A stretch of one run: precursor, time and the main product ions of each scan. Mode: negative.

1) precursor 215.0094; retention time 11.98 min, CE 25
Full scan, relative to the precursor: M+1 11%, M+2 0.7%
214.961 1
215.009 100
215.058 1
215.128 1

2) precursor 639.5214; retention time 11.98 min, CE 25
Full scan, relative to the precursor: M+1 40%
110.934 20
150.085 20
264.293 18
301.224 85
430.122 18
463.376 20
593.570 100

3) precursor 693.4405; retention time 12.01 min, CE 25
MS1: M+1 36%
99.008 3
99.925 7
115.920 34
116.928 6
281.249 5
301.226 9
355.158 100
381.173 15
411.185 6
693.441 26

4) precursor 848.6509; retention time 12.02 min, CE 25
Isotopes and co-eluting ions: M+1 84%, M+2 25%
78.958 6
168.043 12
303.233 51
331.264 18
337.310 7
385.312 6
494.363 7
771.638 15
780.591 33
798.658 100

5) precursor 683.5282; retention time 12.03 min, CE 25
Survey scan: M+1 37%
255.233 60
281.248 100
301.201 20
301.239 30
461.340 14
527.308 9
637.599 44

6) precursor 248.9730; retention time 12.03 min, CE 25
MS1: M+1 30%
112.985 2
248.973 100

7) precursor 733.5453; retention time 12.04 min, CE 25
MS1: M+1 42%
79.989 31
110.944 35
255.232 45
281.247 37
282.253 50
301.222 100
303.231 55
598.148 31

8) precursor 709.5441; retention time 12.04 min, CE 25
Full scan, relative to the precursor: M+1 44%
117.035 6
234.055 3
281.248 100
282.251 3
301.206 6
301.240 4
322.762 3
663.619 7
695.407 3

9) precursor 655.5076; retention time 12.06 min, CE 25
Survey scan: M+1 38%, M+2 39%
110.932 50
144.885 65
284.172 58
301.241 100
305.025 53
621.289 58

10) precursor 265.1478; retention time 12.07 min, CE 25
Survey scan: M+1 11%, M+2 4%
96.959 6
265.148 100

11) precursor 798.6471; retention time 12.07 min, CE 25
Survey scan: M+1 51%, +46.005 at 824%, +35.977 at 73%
78.958 4
89.023 12
101.023 12
113.023 6
119.034 6
168.042 10
179.055 3
618.583 20
636.595 5
798.654 100

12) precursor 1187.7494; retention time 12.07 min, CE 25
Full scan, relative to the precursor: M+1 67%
78.958 21
152.995 100
279.233 49
281.248 19
415.226 22
433.236 46
435.251 10
695.463 7
697.479 26
1187.751 63

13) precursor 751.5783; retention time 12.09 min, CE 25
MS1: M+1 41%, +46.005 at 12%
112.984 3
144.891 2
158.892 4
184.113 2
229.143 3
255.233 3
303.232 27
304.236 23
603.591 2
751.577 100

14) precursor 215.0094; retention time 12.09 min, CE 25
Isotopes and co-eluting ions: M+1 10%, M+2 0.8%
214.961 1
215.009 100
215.048 1
215.059 1
215.127 1

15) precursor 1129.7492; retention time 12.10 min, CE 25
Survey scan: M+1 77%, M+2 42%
112.985 18
180.973 6
229.190 6
236.745 5
248.961 7
281.250 19
283.243 38
327.233 100
329.246 5
1129.748 42

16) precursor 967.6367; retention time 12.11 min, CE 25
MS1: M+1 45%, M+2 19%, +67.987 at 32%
110.932 3
112.985 100
179.989 2
180.972 12
229.180 2
301.213 3
771.640 22

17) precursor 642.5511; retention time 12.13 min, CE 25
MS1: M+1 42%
114.117 40
301.237 100
339.884 44
525.477 44

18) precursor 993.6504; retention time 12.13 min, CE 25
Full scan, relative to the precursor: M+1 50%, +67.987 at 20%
112.985 100
180.972 13
301.214 5
797.655 24

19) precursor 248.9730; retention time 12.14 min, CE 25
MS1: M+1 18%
112.985 5
154.973 1
248.973 100

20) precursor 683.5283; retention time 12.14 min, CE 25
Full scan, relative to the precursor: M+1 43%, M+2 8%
109.995 21
114.868 20
138.987 22
255.232 52
281.249 100
301.226 46
402.767 23
553.693 22
637.597 65

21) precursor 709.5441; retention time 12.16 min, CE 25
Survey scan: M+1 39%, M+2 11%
89.023 23
117.035 9
279.233 55
281.248 72
283.263 29
366.346 6
409.388 8
615.591 8
645.601 6
663.614 100

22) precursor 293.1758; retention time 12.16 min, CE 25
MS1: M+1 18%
193.159 9
220.146 17
221.154 71
236.105 100
249.186 5
293.177 51

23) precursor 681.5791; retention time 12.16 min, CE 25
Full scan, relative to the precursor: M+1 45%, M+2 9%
89.922 25
110.937 39
119.866 28
153.030 29
269.818 28
301.222 100
393.255 31
635.586 44
665.320 30

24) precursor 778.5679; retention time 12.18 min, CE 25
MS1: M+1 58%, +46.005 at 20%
100.932 7
112.984 4
115.920 100
158.975 79
159.893 14
255.233 19
303.233 25
331.265 10
718.536 9
778.578 11

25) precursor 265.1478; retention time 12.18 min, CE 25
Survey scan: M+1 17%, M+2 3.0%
96.959 6
265.148 100

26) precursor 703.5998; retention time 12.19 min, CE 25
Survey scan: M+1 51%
83.024 6
84.008 100
85.062 3
255.233 5
301.211 14
362.344 8
618.586 51

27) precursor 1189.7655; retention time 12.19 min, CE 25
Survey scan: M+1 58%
78.958 19
152.995 100
279.233 29
281.248 25
415.225 17
417.242 6
433.235 11
435.251 31
697.480 24
1189.765 61

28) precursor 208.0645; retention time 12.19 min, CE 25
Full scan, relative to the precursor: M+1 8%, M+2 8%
79.956 1
208.064 100

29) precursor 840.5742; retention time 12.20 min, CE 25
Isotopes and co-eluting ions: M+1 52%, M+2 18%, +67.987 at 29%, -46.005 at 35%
140.011 2
279.233 2
283.264 32
309.280 100
480.311 5
772.586 58
840.571 3

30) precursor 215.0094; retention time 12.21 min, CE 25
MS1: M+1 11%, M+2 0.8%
215.009 100
215.059 1
215.128 1

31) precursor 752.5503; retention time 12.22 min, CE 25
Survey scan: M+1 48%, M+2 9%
99.925 3
100.933 7
115.920 100
116.928 2
158.975 79

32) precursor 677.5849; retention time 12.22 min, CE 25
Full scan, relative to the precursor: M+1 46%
82.953 4
83.024 5
84.008 100
237.222 3
301.236 6
330.737 3
336.328 7
562.559 4
592.568 43
631.587 4

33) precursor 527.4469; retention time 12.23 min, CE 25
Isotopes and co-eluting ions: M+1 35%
131.859 1
131.869 1
301.214 1
527.447 100

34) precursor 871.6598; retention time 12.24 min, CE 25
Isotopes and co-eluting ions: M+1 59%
78.958 3
112.984 3
168.042 9
301.211 5
811.492 3
811.670 100
811.847 2
825.670 3

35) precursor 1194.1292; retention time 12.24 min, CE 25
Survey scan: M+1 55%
112.056 1
135.016 1
152.996 2
210.152 1
301.221 6
477.186 1
618.568 9
653.292 1
1194.129 100

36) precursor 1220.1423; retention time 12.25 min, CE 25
77.888 3
110.927 3
273.711 3
301.205 6
301.239 4
407.870 3
618.564 4
644.589 3
1220.145 100

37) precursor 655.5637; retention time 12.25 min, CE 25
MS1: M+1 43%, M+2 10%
80.859 75
98.173 100
123.162 99
129.492 90
149.414 81
347.106 81
347.912 81
348.440 83

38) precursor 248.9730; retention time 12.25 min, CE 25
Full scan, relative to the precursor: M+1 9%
112.985 5
248.973 100

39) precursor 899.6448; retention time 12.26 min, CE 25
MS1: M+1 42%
89.023 11
112.985 100
144.896 3
168.041 3
301.226 10
355.997 3
436.326 3
525.534 3
771.635 16

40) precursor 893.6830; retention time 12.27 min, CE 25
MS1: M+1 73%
84.008 55
89.023 36
101.023 23
113.023 16
119.034 17
179.055 14
321.327 12
646.616 90
808.664 100
833.675 19

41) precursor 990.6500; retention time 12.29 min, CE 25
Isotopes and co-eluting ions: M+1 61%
89.023 2
112.985 100
174.955 5
180.032 3
180.972 12
301.208 4

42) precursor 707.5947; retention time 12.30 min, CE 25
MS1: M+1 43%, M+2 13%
83.918 8
112.985 100
301.220 34
485.772 9

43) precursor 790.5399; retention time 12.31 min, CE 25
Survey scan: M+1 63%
125.096 12
144.991 32
229.195 9
255.234 11
283.239 18
283.270 56
301.215 19
327.233 100
480.309 20
790.531 58

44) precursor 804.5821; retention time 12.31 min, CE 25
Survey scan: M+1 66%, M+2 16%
99.925 3
100.933 9
115.920 100
116.928 2
158.975 76
255.233 4
281.248 10
744.551 6

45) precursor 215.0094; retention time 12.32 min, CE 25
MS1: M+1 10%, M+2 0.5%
214.960 1
215.009 100
215.129 1

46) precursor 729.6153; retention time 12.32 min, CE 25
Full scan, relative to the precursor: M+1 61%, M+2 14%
80.915 3
82.953 4
83.024 12
84.008 100
301.229 5
388.357 5
390.379 3
535.954 3
614.585 3
644.599 42

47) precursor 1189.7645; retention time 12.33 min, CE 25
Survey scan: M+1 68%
78.958 18
152.995 100
279.233 29
281.249 22
415.225 14
433.236 17
435.252 24
697.484 18
699.501 8
1189.767 53

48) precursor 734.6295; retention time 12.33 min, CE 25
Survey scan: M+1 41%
87.008 7
88.003 7
89.023 100
112.984 5
301.216 5

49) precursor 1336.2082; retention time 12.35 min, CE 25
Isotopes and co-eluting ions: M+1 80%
144.901 7
301.221 20
434.464 7
501.401 7
644.600 100
754.022 7
1121.844 7

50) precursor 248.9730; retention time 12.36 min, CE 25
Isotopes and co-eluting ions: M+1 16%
112.984 3
248.973 100

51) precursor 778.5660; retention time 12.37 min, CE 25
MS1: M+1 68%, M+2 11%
100.932 8
115.920 100
158.975 79
255.232 10
301.236 2
303.234 5
331.264 2
718.543 5

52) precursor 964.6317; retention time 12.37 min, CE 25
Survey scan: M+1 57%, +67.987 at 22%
95.944 2
112.985 100
174.955 7
180.972 11
301.231 9

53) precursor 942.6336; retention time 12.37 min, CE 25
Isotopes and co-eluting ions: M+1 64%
99.925 3
100.933 7
112.985 5
115.920 100
158.975 75
185.846 3
230.134 4
301.227 4
317.721 3

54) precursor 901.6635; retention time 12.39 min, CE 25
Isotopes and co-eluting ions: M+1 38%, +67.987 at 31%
110.931 3
112.985 100
168.040 3
184.873 2
263.907 2
301.204 2
301.238 4
388.439 2
773.655 22

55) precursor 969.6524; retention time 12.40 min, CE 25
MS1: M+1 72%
77.985 5
112.985 100
115.920 14
158.975 14
180.973 14
301.233 13
304.892 7
461.385 7
600.558 7
773.657 27

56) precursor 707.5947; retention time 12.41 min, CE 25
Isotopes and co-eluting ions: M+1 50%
87.008 81
88.003 23
112.985 100
230.786 12
301.215 30
461.416 15
655.088 13

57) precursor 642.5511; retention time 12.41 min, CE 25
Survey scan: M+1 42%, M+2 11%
75.998 26
165.078 27
193.010 30
301.232 100
390.801 25
424.880 25
596.547 88

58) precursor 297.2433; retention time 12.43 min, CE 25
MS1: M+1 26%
253.252 3
297.243 100

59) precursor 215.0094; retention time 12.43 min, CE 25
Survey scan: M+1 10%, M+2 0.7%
214.960 1
215.009 100
215.048 1
215.057 1
215.128 1

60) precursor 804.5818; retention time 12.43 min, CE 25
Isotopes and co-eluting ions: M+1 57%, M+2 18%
99.925 4
100.932 8
115.920 100
116.928 3
158.975 84
255.233 14
279.231 4
280.238 4
281.248 39
744.552 20

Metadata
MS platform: Thermo Q Exactive Plus Orbitrap
Study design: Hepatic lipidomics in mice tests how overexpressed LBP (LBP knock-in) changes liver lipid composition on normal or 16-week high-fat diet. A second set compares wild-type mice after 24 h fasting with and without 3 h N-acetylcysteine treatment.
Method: negative mode, reversed phase C18
Run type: pooled QC
Sample: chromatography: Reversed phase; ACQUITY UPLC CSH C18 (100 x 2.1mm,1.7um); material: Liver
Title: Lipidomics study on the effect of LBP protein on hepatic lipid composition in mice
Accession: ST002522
